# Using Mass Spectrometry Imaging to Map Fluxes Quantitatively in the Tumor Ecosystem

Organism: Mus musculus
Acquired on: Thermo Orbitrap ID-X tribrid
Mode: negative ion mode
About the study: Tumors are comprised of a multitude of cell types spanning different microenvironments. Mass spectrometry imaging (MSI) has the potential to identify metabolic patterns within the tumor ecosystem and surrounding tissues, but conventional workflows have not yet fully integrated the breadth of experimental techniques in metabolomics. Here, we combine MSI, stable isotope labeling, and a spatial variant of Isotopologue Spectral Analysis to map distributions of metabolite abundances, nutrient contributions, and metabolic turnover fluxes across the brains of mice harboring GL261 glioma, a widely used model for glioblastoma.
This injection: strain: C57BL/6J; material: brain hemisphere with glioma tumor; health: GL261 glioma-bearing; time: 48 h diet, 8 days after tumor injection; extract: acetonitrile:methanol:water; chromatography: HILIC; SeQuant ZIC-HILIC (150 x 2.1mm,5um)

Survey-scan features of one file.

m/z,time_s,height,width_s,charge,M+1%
93.001,36,3.4e4,9,-,-
112.985,38,3.9e4,17,-,-
94.981,40,4.4e5,17,-,-
834.528,41,7.7e6,7,1,45
885.549,41,1.8e6,5,1,52
416.761,41,1.5e6,7,2,45
788.544,41,6.6e5,7,1,46
857.518,41,4.3e5,5,1,48
883.533,41,3.4e5,7,1,56
810.529,41,3.3e5,7,1,46
838.559,41,2.9e5,5,1,62
747.518,41,2.8e5,9,1,40
325.184,41,2.7e5,9,1,16
760.513,41,2.3e5,5,1,42
92.726,41,2.3e5,7,-,-
393.769,41,1.9e5,7,2,32
888.624,41,1.9e5,7,-,-
473.283,41,1.9e5,7,1,23
832.513,41,1.6e5,5,-,-
833.516,41,1.4e5,5,-,-
882.528,41,1.3e5,5,-,-
339.200,41,1.1e5,9,1,16
806.497,41,1.0e5,5,1,52
404.761,41,9.8e4,7,2,36
769.502,41,9.5e4,7,-,-
865.503,41,8.9e4,9,1,54
806.546,41,7.9e4,7,-,-
465.305,41,6.9e4,7,-,-
797.534,41,6.9e4,7,-,-
673.480,41,6.8e4,7,-,-
418.776,41,6.7e4,7,-,-
392.761,41,6.6e4,9,2,53
749.492,41,6.4e4,5,2,67
760.485,41,6.1e4,5,2,89
379.753,41,6.0e4,7,-,-
724.485,41,5.9e4,9,2,51
735.479,41,5.7e4,5,2,74
721.502,41,5.4e4,7,-,-
737.495,41,4.6e4,7,-,-
459.294,41,4.4e4,7,-,-
748.486,41,4.2e4,9,-,-
809.515,41,4.2e4,5,-,-
440.761,41,4.0e4,10,-,-
92.837,41,4.0e4,7,-,-
841.503,41,3.9e4,7,-,-
747.479,41,3.9e4,7,-,-
773.492,41,3.6e4,5,-,-
98.395,41,3.1e4,7,-,-
759.479,41,2.7e4,5,-,-
283.264,43,1.1e7,8,1,20
327.233,43,3.1e6,8,1,21
331.264,43,3.6e5,8,1,24
305.248,43,3.3e5,8,1,16
311.168,43,2.0e5,10,1,25
298.943,43,1.9e5,7,-,-
786.527,43,1.9e5,9,1,76
329.248,43,1.8e5,8,1,29
309.280,43,1.8e5,8,1,27
307.264,43,1.4e5,8,1,27
329.270,43,1.4e5,8,1,26
173.495,43,1.2e5,8,-,-
297.153,43,9.6e4,8,1,11
239.068,43,9.3e4,8,-,-
92.726,43,7.2e4,7,-,-
199.170,43,5.8e4,9,-,-
878.498,43,5.2e4,7,-,-
311.295,43,5.0e4,8,-,-
92.838,43,4.9e4,7,-,-
265.148,43,4.7e4,7,-,-
279.227,43,3.5e4,8,-,-
70.816,43,3.3e4,8,-,-
255.088,43,3.1e4,7,-,-
291.124,43,3.0e4,7,-,-
249.150,43,3.0e4,8,-,-
303.233,45,1.6e7,10,1,20
255.233,45,1.1e7,10,1,16
281.249,45,5.9e6,10,1,19
293.176,45,4.7e6,8,1,17
279.233,45,1.4e6,10,1,18
313.238,45,9.5e5,10,1,18
253.218,45,7.4e5,8,1,17
236.106,45,6.2e5,8,1,11
221.155,45,4.2e5,8,1,15
239.129,45,2.5e5,7,1,17
195.139,45,1.8e5,8,-,-
301.238,45,1.4e5,8,1,15
248.080,45,1.3e5,10,2,30
277.218,45,1.1e5,7,1,10
269.249,45,1.0e5,8,1,18
301.217,45,8.4e4,10,1,23
241.217,45,5.5e4,8,-,-
75.808,45,4.9e4,10,-,-
269.213,45,4.2e4,12,-,-
267.233,45,3.6e4,8,-,-
299.259,45,3.1e4,10,-,-
297.243,45,2.8e4,8,-,-
227.202,46,3.1e5,8,1,18
293.171,46,2.8e5,7,-,-
199.170,46,2.7e5,7,1,9
790.540,46,2.2e5,7,1,60
766.538,46,1.8e5,8,1,46
762.508,46,1.6e5,7,1,38
746.512,46,1.5e5,7,-,-
213.186,46,1.4e5,8,-,-
774.544,46,1.3e5,7,1,41
293.169,46,1.2e5,10,-,-
157.121,46,1.1e5,10,-,-
772.529,46,1.0e5,7,1,45
220.147,46,8.1e4,7,1,21
185.154,46,7.9e4,5,1,17
285.222,46,7.6e4,10,-,-
271.228,46,6.8e4,10,1,22
750.543,46,6.3e4,7,1,55
870.583,46,5.1e4,12,-,-
619.288,46,5.0e4,13,-,-
866.552,46,4.6e4,13,-,-
173.496,46,4.5e4,10,-,-
749.529,46,4.0e4,10,-,-
722.512,46,4.0e4,7,1,54
738.505,46,4.0e4,14,1,36
568.268,46,3.9e4,10,1,51
171.136,46,3.9e4,5,-,-
103.040,48,4.5e5,17,-,-
820.570,48,2.4e5,7,1,51
171.137,48,1.8e5,7,-,-
103.039,48,6.8e4,16,-,-
215.129,48,5.8e4,8,-,-
169.123,48,5.1e4,8,-,-
159.128,48,3.4e4,7,-,-
848.599,48,3.0e4,7,-,-
91.021,48,2.9e4,19,-,-
155.108,50,7.5e4,8,-,-
199.007,50,4.7e4,8,-,-
129.092,50,3.9e4,7,-,-
203.129,50,3.3e4,8,-,-
159.130,50,2.9e4,7,-,-
459.202,50,2.8e4,8,-,-
91.022,51,2.1e5,21,-,-
76.970,51,1.9e5,21,-,-
820.571,51,1.7e5,14,1,72
205.160,51,6.2e4,12,1,15
163.076,51,5.2e4,8,-,-
159.103,51,4.8e4,8,-,-
187.007,51,4.2e4,8,-,-
89.024,51,4.2e4,21,-,-
185.118,51,3.0e4,10,-,-
201.113,51,2.9e4,10,-,-
129.092,53,2.5e5,5,1,6
171.103,53,8.5e4,7,-,-
145.087,53,7.6e4,5,-,-
242.176,53,6.4e4,7,-,-
173.118,53,4.5e4,12,-,-
126.905,53,2.8e4,7,-,-
94.981,55,4.9e5,17,-,-
112.985,55,2.4e5,5,1,2
129.056,55,1.1e5,7,1,6
157.087,55,3.5e4,5,-,-
183.103,55,2.9e4,10,-,-
91.022,56,2.0e5,14,-,-
524.279,56,5.9e4,12,1,28
482.255,58,1.1e5,10,2,52
115.075,58,4.3e4,7,-,-
500.279,58,4.0e4,10,1,27
191.129,58,3.9e4,5,-,-
93.035,58,2.9e4,9,-,-
103.040,60,4.8e5,12,-,-
556.325,60,2.8e5,7,1,24
91.022,60,1.9e5,7,-,-
173.082,60,8.9e4,5,-,-
582.341,60,7.3e4,10,1,27
584.356,60,5.6e4,10,1,29
89.024,60,4.6e4,12,-,-
166.054,60,4.0e4,10,-,-
468.239,60,3.6e4,9,2,50
480.310,60,3.2e4,10,1,30
126.905,60,2.8e4,12,-,-
478.294,60,2.8e4,10,1,18
103.040,63,1.1e6,5,-,-
185.082,63,7.1e4,7,-,-
101.024,63,4.6e4,7,-,-
85.030,63,4.2e4,5,-,-
83.025,63,2.8e4,5,-,-
87.009,65,6.9e4,5,-,-
154.947,71,3.0e4,17,-,-
94.981,76,4.6e5,13,-,-
75.009,78,5.9e5,9,1,3
75.009,78,5.5e5,9,1,3
94.980,78,8.3e4,13,-,-
194.906,78,3.8e4,42,-,-
75.009,82,5.1e5,9,1,0
115.003,84,6.7e4,9,-,-
116.928,84,6.3e4,24,-,-
75.009,86,5.7e5,11,1,0
76.970,88,1.7e5,8,-,-
91.022,88,1.2e5,9,1,1
108.996,88,3.6e4,19,-,-
112.985,88,3.3e4,17,-,-
94.981,89,5.0e5,11,1,0
76.970,91,1.7e5,32,-,-
116.928,91,1.1e5,8,-,-
